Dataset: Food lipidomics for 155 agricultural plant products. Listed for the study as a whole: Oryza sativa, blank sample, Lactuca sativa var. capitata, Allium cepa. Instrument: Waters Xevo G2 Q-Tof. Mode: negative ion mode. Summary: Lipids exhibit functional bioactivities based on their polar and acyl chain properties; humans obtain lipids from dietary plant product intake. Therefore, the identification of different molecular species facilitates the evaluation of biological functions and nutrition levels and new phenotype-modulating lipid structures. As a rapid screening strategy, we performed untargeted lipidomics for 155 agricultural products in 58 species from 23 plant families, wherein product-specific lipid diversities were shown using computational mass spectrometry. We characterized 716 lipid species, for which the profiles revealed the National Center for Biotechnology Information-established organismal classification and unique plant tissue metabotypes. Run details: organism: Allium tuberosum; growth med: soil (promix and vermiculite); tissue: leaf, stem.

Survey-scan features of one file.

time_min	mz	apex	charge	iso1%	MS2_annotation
5.03	603.505	8.6e2	-	-
5.03	828.656	1.7e3	-	-
5.03	874.664	2.7e3	1	45
5.03	109.040	1.0e3	-	-
5.04	953.528	3.3e3	1	84
5.04	760.624	3.3e3	-	-
5.04	864.629	2.2e3	1	62
5.05	770.572	4.8e3	1	60
5.06	955.534	1.6e3	-	-
5.06	761.630	1.8e3	-	-
5.07	840.575	1.1e3	-	-
5.08	971.528	2.9e3	-	-
5.10	843.594	1.8e3	-	-
5.10	970.526	4.2e3	-	-
5.11	859.626	2.1e3	-	-
5.12	969.525	5.5e3	-	-
5.12	972.529	1.3e3	1	40
5.12	790.632	8.4e2	-	-
5.13	842.593	4.1e3	1	48
5.13	858.624	3.4e3	-	-
5.14	609.561	3.3e3	1	33
5.14	883.535	1.4e3	1	58
5.15	197.809	9.3e2	-	-
5.16	976.563	2.1e3	-	-
5.16	802.635	1.1e3	-	-
5.17	978.551	9.7e2	-	-
5.18	197.807	1.2e3	-	-
5.20	954.536	5.2e3	1	55
5.20	939.700	4.1e3	-	-
5.20	989.503	2.5e3	1	85
5.20	1081.416	1.7e3	1	72
5.22	937.535	5.9e5	1	74
5.22	951.551	1.7e4	1	82
5.22	927.505	3.1e3	1	63
5.22	981.526	1.4e3	1	80
5.28	888.679	5.5e3	1	58
5.28	975.557	2.3e3	-	-
5.28	987.557	1.6e3	1	82
5.28	956.527	1.4e3	1	59
5.28	843.670	1.2e3	-	-
5.29	1051.512	5.6e3	1	98
5.29	976.556	3.0e3	1	60
5.29	977.554	1.8e3	1	76
5.29	180.840	1.2e3	-	-
5.29	603.504	8.6e2	-	-
5.31	842.668	2.3e3	1	47
5.31	975.566	1.9e3	-	-
5.31	1003.670	1.1e3	1	29
5.33	878.646	1.8e3	1	43
5.33	905.669	1.0e3	-	-
5.34	804.650	1.5e3	-	-
5.34	858.630	1.0e3	-	-
5.34	1241.819	9.6e2	-	-
5.35	997.566	2.0e3	1	63
5.37	997.555	1.4e3	1	88
5.38	842.595	4.1e3	-	-
5.38	814.593	1.2e3	-	-
5.38	600.502	1.4e3	1	48
5.38	1240.813	1.2e3	-	-
5.39	574.485	1.2e3	-	-
5.41	858.621	1.1e3	-	-
5.41	843.597	1.9e3	1	33
5.41	765.618	4.9e3	-	-
5.41	811.626	4.4e3	-	-
5.41	682.601	1.7e3	1	55
5.41	801.598	1.4e3	-	-
5.42	870.671	1.6e3	1	40
5.44	573.454	3.8e3	-	-
5.44	812.629	2.7e3	1	34
5.44	766.622	2.5e3	1	33
5.45	606.503	6.8e3	1	54
5.45	856.606	2.7e3	-	-
5.47	570.527	1.1e5	1	41
5.47	616.533	4.5e4	1	48
5.47	1142.061	4.0e3	1	83
5.47	633.526	2.1e3	1	40
5.49	892.668	1.5e3	1	63
5.51	1463.067	2.0e3	1	99
5.53	937.536	3.5e4	1	73
5.53	798.604	7.1e3	1	57	PE 40:2, C45H86NO8P [M-H]-
5.53	954.532	1.5e3	1	94
5.53	941.542	1.3e3	1	39
5.53	927.504	1.2e3	1	71
5.53	989.496	1.2e3	1	81
5.56	531.443	7.5e3	1	37
5.56	1051.518	1.9e3	1	99
5.56	976.562	1.4e3	1	76
5.56	691.427	1.4e3	-	-
5.60	158.975	1.8e3	-	-
5.60	685.618	1.6e3	-	-
5.61	674.587	1.3e3	1	44
5.62	701.605	1.0e3	-	-
5.63	701.613	1.1e3	-	-
5.65	881.653	4.7e3	1	55
5.65	100.933	1.8e3	-	-
5.65	616.527	8.3e2	-	-
5.66	696.618	9.7e2	1	61
5.66	871.626	3.0e3	1	37
5.66	669.455	8.4e2	1	65
5.67	726.626	6.3e3	1	46
5.67	743.616	3.9e3	1	42
5.67	840.606	3.3e3	1	65
5.68	680.624	3.6e3	1	38
5.68	716.599	4.6e3	1	39
5.68	976.731	1.6e3	-	-
5.69	778.589	1.1e3	1	68
5.69	587.472	9.3e2	-	-
5.69	886.658	9.9e2	1	79
5.70	977.739	1.3e3	-	-
5.71	976.744	1.3e3	-	-
5.71	630.548	9.8e2	1	58
5.72	797.611	1.5e3	-	-
5.72	824.611	1.2e3	-	-
5.72	917.715	4.3e3	1	33
5.72	907.687	2.7e3	1	88
5.72	584.543	2.1e3	-	-
5.73	1030.694	1.5e3	1	71
5.74	824.618	1.5e3	-	-
5.74	934.705	1.1e3	1	43
5.74	798.619	9.9e2	-	-
5.75	916.712	8.2e3	-	-	C51H98NO12-
5.75	906.684	4.4e3	-	-
5.75	870.708	2.8e3	1	62
5.75	968.678	1.9e3	1	63
5.75	585.545	1.1e3	-	-
5.75	918.717	1.8e3	1	22
5.76	423.420	3.4e3	1	28
5.76	933.701	2.3e3	-	-
5.76	424.419	1.3e3	-	-
5.78	812.620	5.2e3	1	59
5.80	870.630	4.8e3	1	42
5.80	814.630	1.1e3	-	-
5.81	869.652	1.7e3	-	-
5.81	1008.742	1.2e3	1	38
5.82	1079.734	2.0e3	1	57
5.82	556.510	2.5e3	1	50
5.83	1007.732	1.2e3	-	-
5.83	545.459	1.9e3	-	-
5.84	940.695	1.3e3	-	-
5.84	1080.751	9.8e2	-	-
5.84	843.614	1.7e3	-	-
5.84	719.613	1.5e3	-	-
5.84	682.637	1.4e3	1	58
5.85	745.630	1.8e3	-	-
5.85	570.526	9.8e2	1	31
5.85	728.642	3.7e3	1	44
5.85	745.640	2.1e3	-	-
5.85	715.624	9.2e2	1	51
5.86	842.607	2.9e3	-	-
5.86	718.611	2.5e3	-	-
5.86	871.627	2.4e3	-	-
5.86	857.647	2.3e3	1	61
5.86	683.637	8.6e2	-	-
5.86	698.634	2.7e3	1	61
5.86	718.617	2.4e3	-	-
5.86	720.615	1.2e3	1	46
5.88	780.605	1.2e3	1	59
5.89	628.536	3.3e3	-	-
5.90	870.617	2.5e3	-	-
5.90	629.536	2.5e3	-	-
5.90	700.605	2.0e3	1	54
5.90	824.610	1.9e3	1	49
5.92	710.634	7.3e3	1	45
5.92	727.620	2.1e3	-	-
5.92	176.845	1.5e3	-	-
5.92	664.628	1.1e3	1	37
5.93	873.635	1.5e3	1	65
5.95	601.484	2.5e4	-	-
5.95	883.669	9.3e3	1	59
5.97	634.535	2.7e3	-	-
5.99	598.558	5.1e4	1	41
5.99	644.563	2.5e4	1	48
5.99	845.656	3.6e3	1	49
5.99	636.528	1.3e3	-	-
6.01	826.634	1.1e4	1	54	C47H90NO8P [M-H]-
6.01	845.647	2.8e3	1	63
6.01	983.732	9.8e2	-	-
6.01	924.597	8.3e2	-	-
6.04	517.462	2.4e3	-	-
6.04	176.841	1.5e3	-	-
6.06	559.474	1.6e5	1	40	C36H63O4-
6.06	719.456	3.0e3	1	61
6.06	765.619	1.6e3	-	-
6.06	585.495	1.2e3	-	-
6.06	1120.955	1.1e3	-	-
6.06	627.461	1.1e3	-	-
6.06	622.469	9.3e2	-	-
6.08	869.560	1.2e4	-	-
6.10	729.635	2.7e3	-	-
6.10	871.569	2.4e3	-	-
6.10	704.624	1.5e3	-	-
6.12	712.646	1.3e4	1	46	C43H86NO6-
6.12	702.616	2.9e3	1	48
6.12	666.637	1.2e3	-	-
6.12	109.042	9.8e2	-	-
6.12	871.647	9.3e2	-	-
6.14	764.610	2.4e3	-	-
6.16	615.505	1.4e3	-	-
6.16	744.632	9.6e2	-	-
6.17	859.666	2.5e4	1	59
